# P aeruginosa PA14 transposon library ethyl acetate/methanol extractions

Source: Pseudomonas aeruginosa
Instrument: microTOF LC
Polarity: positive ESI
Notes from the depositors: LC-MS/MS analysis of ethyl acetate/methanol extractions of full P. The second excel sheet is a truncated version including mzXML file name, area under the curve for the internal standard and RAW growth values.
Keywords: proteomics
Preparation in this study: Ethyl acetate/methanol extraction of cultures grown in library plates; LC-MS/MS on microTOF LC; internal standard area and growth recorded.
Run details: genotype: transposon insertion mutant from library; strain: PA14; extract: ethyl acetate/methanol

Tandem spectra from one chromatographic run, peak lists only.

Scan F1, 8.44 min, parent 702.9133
90.9812:11,
102.0974:4,
158.9688:19,
225.8332:3,
226.9574:100,
227.9840:4,
245.1881:3,
259.7408:3,
277.1696:4,
294.9441:9,
362.9329:21,
380.9073:3,
448.9932:3,
498.8859:4,
502.8902:3,
565.1534:3,
566.1511:3,
567.1696:2,
568.8873:3,
635.1279:2

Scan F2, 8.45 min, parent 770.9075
90.0940:4,
90.9794:12,
106.9454:4,
122.1222:4,
158.9702:34,
195.0167:2,
200.0605:3,
226.9565:100,
227.9653:7,
228.9571:3,
242.1533:4,
266.1491:3,
272.2148:4,
283.8955:2,
294.9396:7,
309.1353:4,
362.9304:29,
363.9409:2,
368.3480:3,
430.9225:20,
432.9314:4,
433.9931:3,
498.9144:3,
565.1445:2,
595.9290:3,
768.4272:2

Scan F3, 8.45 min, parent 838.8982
158.9702:12,
162.0486:4,
162.1297:4,
226.9567:100,
227.9591:2,
288.2029:4,
294.9437:20,
362.9359:40,
393.1714:4,
404.2316:3,
406.2205:3,
426.1279:3,
430.9200:22,
431.9372:3,
498.9034:4,
499.9027:3,
563.1095:3,
565.1382:3,
566.8890:4

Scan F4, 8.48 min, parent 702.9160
90.9763:4,
122.1077:2,
150.1370:2,
158.9681:14,
226.9563:100,
227.2339:2,
227.9792:1,
294.9507:1,
362.9294:11,
407.2746:4,
430.9169:6,
566.8669:2,
600.4812:3,
661.4512:2

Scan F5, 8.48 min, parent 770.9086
122.1007:5,
140.0647:4,
154.8280:4,
158.9670:17,
159.0280:4,
226.9575:100,
230.9386:5,
241.0634:3,
259.1760:4,
288.8683:3,
294.9453:5,
295.9423:3,
322.2040:3,
343.1639:4,
362.9321:26,
364.9250:3,
407.8923:3,
430.9222:9,
431.9372:4,
498.9128:3,
566.8918:4

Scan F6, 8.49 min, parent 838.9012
90.9855:5,
158.9683:13,
193.1607:5,
199.9883:4,
221.1638:5,
226.9565:100,
227.2270:7,
227.9634:10,
270.1932:4,
294.9461:19,
300.2122:5,
310.1560:4,
312.0561:5,
356.2518:4,
362.9353:37,
363.9326:7,
425.1415:4,
430.9229:32,
431.9086:4,
498.8983:5,
553.4703:5,
566.8915:12,
702.8506:5,
770.8398:2

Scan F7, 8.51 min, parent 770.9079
90.9830:11,
158.9637:19,
226.9587:100,
228.9697:6,
230.9289:5,
294.9526:10,
348.0104:5,
362.9353:35,
378.9069:4,
430.9284:18,
498.9197:7,
558.1288:5,
566.8929:6,
635.8830:5,
702.8674:5,
728.4962:6
